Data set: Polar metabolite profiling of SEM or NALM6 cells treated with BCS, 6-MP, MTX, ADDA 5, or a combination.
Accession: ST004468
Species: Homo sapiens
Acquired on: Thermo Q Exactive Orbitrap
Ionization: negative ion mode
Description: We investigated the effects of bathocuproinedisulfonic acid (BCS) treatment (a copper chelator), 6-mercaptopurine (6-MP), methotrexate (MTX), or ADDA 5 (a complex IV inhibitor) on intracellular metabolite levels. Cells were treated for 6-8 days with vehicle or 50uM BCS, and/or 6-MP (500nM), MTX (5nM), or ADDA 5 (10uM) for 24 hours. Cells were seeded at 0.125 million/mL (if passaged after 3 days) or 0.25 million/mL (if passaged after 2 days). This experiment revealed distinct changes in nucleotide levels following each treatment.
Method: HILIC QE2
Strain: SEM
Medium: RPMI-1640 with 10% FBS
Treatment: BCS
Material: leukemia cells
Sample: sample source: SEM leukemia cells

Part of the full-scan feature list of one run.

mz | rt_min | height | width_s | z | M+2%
106.042 | 0.08 | 6.3e6 | 8 | - | -
106.042 | 0.56 | 3.7e6 | 17 | - | -
106.042 | 0.81 | 4.2e6 | 21 | - | -
106.042 | 0.99 | 3.6e6 | 6 | - | -
106.042 | 1.59 | 5.5e6 | 39 | 1 | -
885.554 | 1.76 | 4.1e6 | 7 | 1 | 21
283.264 | 1.83 | 4.0e6 | 10 | 1 | 2
255.233 | 1.88 | 5.4e6 | 9 | 1 | -
332.006 | 1.88 | 3.2e6 | 4 | - | -
379.007 | 1.90 | 1.3e8 | 4 | 1 | 10
333.014 | 1.90 | 2.2e7 | 4 | 1 | 15
423.999 | 1.90 | 2.1e7 | 8 | - | -
306.986 | 1.90 | 1.6e7 | 4 | 1 | 10
350.976 | 1.90 | 9.1e6 | 8 | 1 | 9
424.991 | 1.90 | 8.7e6 | 7 | - | -
242.013 | 1.90 | 8.1e6 | 9 | 1 | -
293.176 | 1.90 | 4.4e6 | 9 | 1 | -
422.997 | 1.98 | 1.1e8 | 8 | - | -
226.018 | 1.98 | 4.2e7 | 6 | - | -
153.998 | 1.98 | 3.3e7 | 13 | 1 | 4
847.005 | 1.98 | 9.4e6 | 6 | 1 | 25
547.963 | 1.98 | 7.4e6 | 4 | 1 | 44
106.042 | 2.03 | 6.5e6 | 4 | - | -
157.124 | 2.08 | 3.3e6 | 12 | 1 | -
257.981 | 2.13 | 3.1e6 | 3 | 1 | -
242.177 | 2.15 | 4.9e6 | 10 | - | -
302.061 | 2.23 | 5.6e6 | 11 | 1 | 4
346.051 | 2.24 | 6.4e6 | 10 | 1 | 4
155.987 | 2.37 | 1.6e7 | 9 | 1 | 32
115.078 | 2.37 | 5.0e6 | 6 | 1 | -
125.989 | 2.37 | 3.5e6 | 6 | - | -
135.058 | 2.40 | 3.1e8 | 12 | 1 | -
121.042 | 2.40 | 2.1e7 | 12 | 1 | -
165.068 | 2.40 | 1.9e7 | 10 | 1 | -
149.037 | 2.40 | 1.2e7 | 12 | 1 | -
151.052 | 2.40 | 5.5e6 | 18 | 1 | -
133.042 | 2.40 | 3.5e6 | 12 | 1 | 22
237.052 | 2.42 | 1.5e7 | 5 | 1 | -
475.111 | 2.42 | 4.4e6 | 5 | 1 | 2
379.006 | 2.47 | 1.3e7 | 4 | 1 | 9
226.018 | 2.47 | 5.0e6 | 6 | 1 | 4
182.988 | 2.60 | 3.4e6 | 13 | 1 | -
109.042 | 2.60 | 3.3e6 | 15 | - | -
381.981 | 2.62 | 4.4e6 | 6 | 1 | 7
170.002 | 2.79 | 3.7e6 | 16 | 1 | 31
364.061 | 2.79 | 3.5e6 | 19 | 1 | -
259.031 | 2.92 | 7.5e6 | 13 | 2 | -
148.995 | 2.99 | 1.2e7 | 24 | 1 | 4
94.981 | 2.99 | 6.9e6 | 9 | - | -
178.993 | 3.01 | 1.9e7 | 24 | 1 | 4
193.008 | 3.01 | 5.8e6 | 7 | 1 | 3
153.998 | 3.14 | 1.2e7 | 25 | 1 | 4
80.965 | 3.16 | 3.4e6 | 15 | - | -
106.042 | 3.21 | 9.8e6 | 10 | 1 | -
83.025 | 3.21 | 3.7e6 | 18 | - | -
106.042 | 3.38 | 6.4e6 | 6 | - | -
319.969 | 3.43 | 3.1e6 | 20 | - | -
410.960 | 3.45 | 1.5e7 | 10 | 1 | -
167.995 | 3.46 | 3.1e6 | 9 | - | -
126.970 | 3.48 | 6.4e6 | 12 | - | -
80.965 | 3.51 | 3.6e6 | 19 | - | -
426.938 | 3.55 | 1.6e8 | 7 | 1 | 12
178.993 | 3.55 | 2.7e7 | 7 | 1 | 5
458.909 | 3.55 | 2.6e7 | 6 | 1 | 16
365.975 | 3.55 | 2.3e7 | 6 | 1 | 9
148.995 | 3.55 | 1.4e7 | 10 | 1 | 4
381.970 | 3.55 | 1.2e7 | 5 | 1 | 8
193.008 | 3.55 | 1.1e7 | 6 | 1 | -
135.058 | 3.55 | 1.0e7 | 12 | - | -
338.958 | 3.55 | 9.5e6 | 7 | 1 | 14
229.959 | 3.55 | 5.6e6 | 3 | 1 | -
124.993 | 3.55 | 5.2e6 | 12 | - | -
138.003 | 3.55 | 4.8e6 | 6 | - | -
222.982 | 3.55 | 3.8e6 | 3 | 1 | -
245.971 | 3.55 | 3.8e6 | 3 | 1 | -
274.984 | 3.55 | 3.5e6 | 22 | 1 | 12
142.964 | 3.55 | 3.4e6 | 12 | - | -
152.973 | 3.55 | 3.3e6 | 12 | - | -
151.052 | 3.55 | 3.1e6 | 12 | - | -
129.021 | 3.58 | 2.7e7 | 9 | - | -
153.068 | 3.58 | 3.9e6 | 16 | - | -
153.994 | 3.58 | 3.3e6 | 15 | - | -
109.042 | 3.60 | 4.7e6 | 34 | - | -
228.951 | 3.65 | 7.9e6 | 13 | - | -
101.025 | 3.65 | 5.2e6 | 13 | - | -
111.010 | 3.65 | 4.1e6 | 13 | 1 | -
228.951 | 3.72 | 8.3e6 | 4 | - | -
138.003 | 3.80 | 9.2e6 | 6 | - | -
154.982 | 3.80 | 3.7e6 | 6 | - | -
184.962 | 3.84 | 7.4e7 | 10 | 1 | 9
124.995 | 3.84 | 6.8e6 | 16 | - | -
153.994 | 3.84 | 5.1e6 | 7 | 1 | -
153.068 | 3.84 | 4.6e6 | 10 | - | -
426.937 | 3.89 | 1.2e8 | 4 | 1 | 13
292.964 | 3.89 | 1.8e7 | 7 | 1 | 15
338.957 | 3.89 | 1.4e7 | 4 | 1 | -
245.971 | 3.89 | 8.9e6 | 4 | 1 | -
641.945 | 3.89 | 4.7e6 | 4 | 1 | -
289.954 | 3.89 | 3.9e6 | 20 | 1 | -
154.964 | 3.89 | 3.7e7 | 30 | 1 | 11
